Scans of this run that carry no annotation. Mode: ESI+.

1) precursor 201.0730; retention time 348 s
120.0483|10
120.0758|8
140.0695|12
156.0844|6
201.0730|100

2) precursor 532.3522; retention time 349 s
89.0578|79
103.0794|100
117.0914|75
131.1108|38
132.1081|37
147.1006|34
175.1342|34
179.1162|34
191.1242|42
194.1204|38
201.1276|36
205.1426|38
219.1638|37
267.1715|40
507.4999|43
508.0062|39
530.6508|49
532.3599|77

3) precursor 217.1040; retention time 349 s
130.9955|10
157.9603|15
160.9888|8
197.0056|11
217.1031|100

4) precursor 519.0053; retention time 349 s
103.0782|51
117.0918|100
131.0715|44
156.1086|27
161.1193|41
194.9068|31
229.0850|23
271.6994|27
338.2495|25
355.1463|23
357.8872|29
381.2206|23
387.0319|25
408.1634|25
459.1384|24
507.5016|50
507.6195|31
517.3287|27

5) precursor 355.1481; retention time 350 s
136.9219|6
142.9363|8
155.0372|9
172.9426|9
190.9551|42
222.0552|7
240.9357|7
241.0917|7
250.1184|7
286.9685|5
288.9236|6
293.1970|3
313.1983|4
319.1274|5
353.2364|5
353.2867|16
353.3984|10
355.1522|100

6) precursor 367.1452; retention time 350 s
175.1331|14
203.1743|11
241.8497|12
251.1959|9
261.1688|30
269.1786|56
270.1852|18
277.0941|10
277.1768|16
287.1849|41
305.2012|16
308.2903|10
321.1328|10
343.1901|9
361.1698|9
362.2263|11
365.1311|14
367.1462|100

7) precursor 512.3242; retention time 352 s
89.0581|7
101.0593|7
117.0911|16
131.1058|8
201.1334|7
233.0758|8
237.1969|7
271.1537|7
358.2289|7
422.4663|7
445.2746|6
462.2926|7
495.0922|8
507.5004|24
507.9999|10
509.3206|8
510.3409|8
512.3223|100

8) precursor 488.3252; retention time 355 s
81.0346|26
99.0745|25
103.0771|87
117.0946|100
118.0969|25
135.0988|26
150.1019|26
161.1130|24
205.1327|34
237.1719|44
309.1934|38
327.1870|32
335.8224|27
343.0013|25
351.2488|34
353.2508|23
368.2664|35
388.8039|23

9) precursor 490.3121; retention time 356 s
89.0603|80
101.0930|61
103.0782|74
117.0877|100
118.0961|83
131.1048|59
133.0958|91
205.1504|83
229.1947|66
274.2252|67
305.8322|74
329.3178|56
339.6839|65
395.2308|58
460.7178|70
469.1609|85
487.7992|76
488.2964|76

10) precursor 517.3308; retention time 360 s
99.0417|6
133.0865|15
143.1035|6
177.1122|9
177.1584|5
191.1320|5
247.9292|5
277.0949|7
285.7120|6
301.1435|5
324.9385|5
428.3869|5
447.2304|6
498.4839|8
507.1075|6
507.5000|10
515.3721|8
517.3334|100

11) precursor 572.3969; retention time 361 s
89.0580|58
89.0750|26
103.0742|100
144.0775|41
147.1013|37
175.0938|26
191.1215|33
207.0492|25
249.1684|34
251.1943|41
285.1953|32
295.8721|26
309.2725|71
321.1665|26
420.7690|33
482.2501|40
560.8210|37
568.9318|28

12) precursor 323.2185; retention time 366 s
85.0638|3
115.0492|2
139.1093|12
226.8605|2
241.1551|8
266.1931|8
271.9029|8
282.8887|8
321.0993|4
323.2194|100

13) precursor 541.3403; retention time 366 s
89.0575|22
103.0758|15
117.0928|13
131.1116|14
133.0876|24
230.1520|13
301.0983|12
315.8271|12
359.8657|15
379.8379|13
413.7633|12
516.2806|13
516.4889|14
528.8734|13
532.2883|12
538.8491|13
539.6707|16
541.3481|100

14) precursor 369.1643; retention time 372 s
154.9329|27
172.9445|39
181.0805|36
184.8809|22
190.9524|58
207.9814|26
208.9586|64
246.8717|39
259.1853|28
314.8804|23
318.9008|29
325.2932|36
331.2143|30
334.2064|26
350.1785|41
367.2095|50
367.2643|55
369.1615|100

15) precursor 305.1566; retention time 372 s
95.0859|12
134.0132|12
137.1139|15
171.0894|16
175.0225|13
189.1638|29
193.0499|14
204.1199|15
244.1807|13
250.1666|16
253.1631|14
281.1578|12
285.1910|12
294.1791|26
301.1649|27
302.6807|26
303.1825|38
305.1569|100

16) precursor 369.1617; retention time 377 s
136.9209|13
154.9292|15
172.9433|12
172.9589|17
190.9543|44
192.8772|12
211.9729|17
281.9248|15
295.1991|10
303.1344|10
320.8853|19
327.1649|10
333.2377|12
334.1384|11
337.8824|10
350.3841|16
351.1549|12
369.1605|100

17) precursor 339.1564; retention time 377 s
190.9777|12
208.0587|20
216.0961|23
273.1576|15
279.2263|16
284.8719|25
291.1238|20
295.0296|17
309.9105|14
320.9109|16
322.1621|17
329.8870|15
330.8825|13
337.0592|16
337.1042|22
337.1791|11
337.2314|16
339.1584|100

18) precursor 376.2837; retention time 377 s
201.7877|4
214.1245|5
216.8555|9
217.8595|2
236.9283|2
284.2601|2
299.9878|13
302.2386|10
306.1703|9
313.1581|7
329.8726|1
333.3111|5
357.2383|5
359.2498|6
360.0996|3
369.3785|12
376.2870|100

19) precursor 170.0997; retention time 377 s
83.9894|17
126.9687|100
131.0047|65

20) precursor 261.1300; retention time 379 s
96.0371|10
198.9070|2
221.1434|7
261.1302|100

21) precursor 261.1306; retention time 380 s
130.0950|5
192.9377|4
200.0495|6
249.9398|1
261.1330|100

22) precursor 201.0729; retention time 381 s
161.1623|12
184.9447|4
184.9919|13
201.0750|100

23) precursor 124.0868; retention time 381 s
124.0323|19
124.0889|100

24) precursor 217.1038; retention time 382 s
163.1242|100
204.6642|47

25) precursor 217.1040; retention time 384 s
84.9593|8
119.0859|6
131.0132|8
169.1018|9
175.0725|11
195.1114|10
217.1031|100

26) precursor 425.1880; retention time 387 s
125.0456|6
174.9474|8
192.9443|14
210.9613|8
228.9691|7
275.1926|16
280.0660|6
301.2159|7
313.1350|7
319.2198|11
324.3248|100
325.3261|18
325.3531|7
345.2248|10
383.9107|8
398.2714|8
407.1733|54
425.1879|69

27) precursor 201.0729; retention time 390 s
86.0824|9
189.0451|20
201.0737|100

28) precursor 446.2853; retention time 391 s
123.1130|21
159.0329|16
185.9712|12
203.0571|11
221.1405|16
235.9003|18
301.2046|14
360.3781|23
377.2122|16
397.8361|13
401.2448|13
408.8662|17
416.2505|13
419.2304|13
443.7827|19
444.2899|18
444.3532|12
446.2856|100

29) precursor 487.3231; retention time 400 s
133.0845|15
171.1116|10
200.1274|8
221.1450|13
233.0689|8
246.9814|9
252.0854|13
255.2317|11
283.2652|10
323.8575|9
342.8841|11
349.1631|14
367.3875|16
377.2173|12
411.8581|11
429.3195|8
485.3195|14
487.3230|100

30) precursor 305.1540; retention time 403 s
117.0906|10
155.9794|1
246.0822|9
249.0735|7
257.0961|6
278.1131|2
302.9873|6
303.1963|9
305.1581|100

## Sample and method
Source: Homo sapiens
Mass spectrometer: maXis
Sample: material: facial skin swab; method: C18 reverse phase, ESI positive, maXis; extract: ethanol-water 1:1; clinical group: healthy
Study: Shiseido skin samples
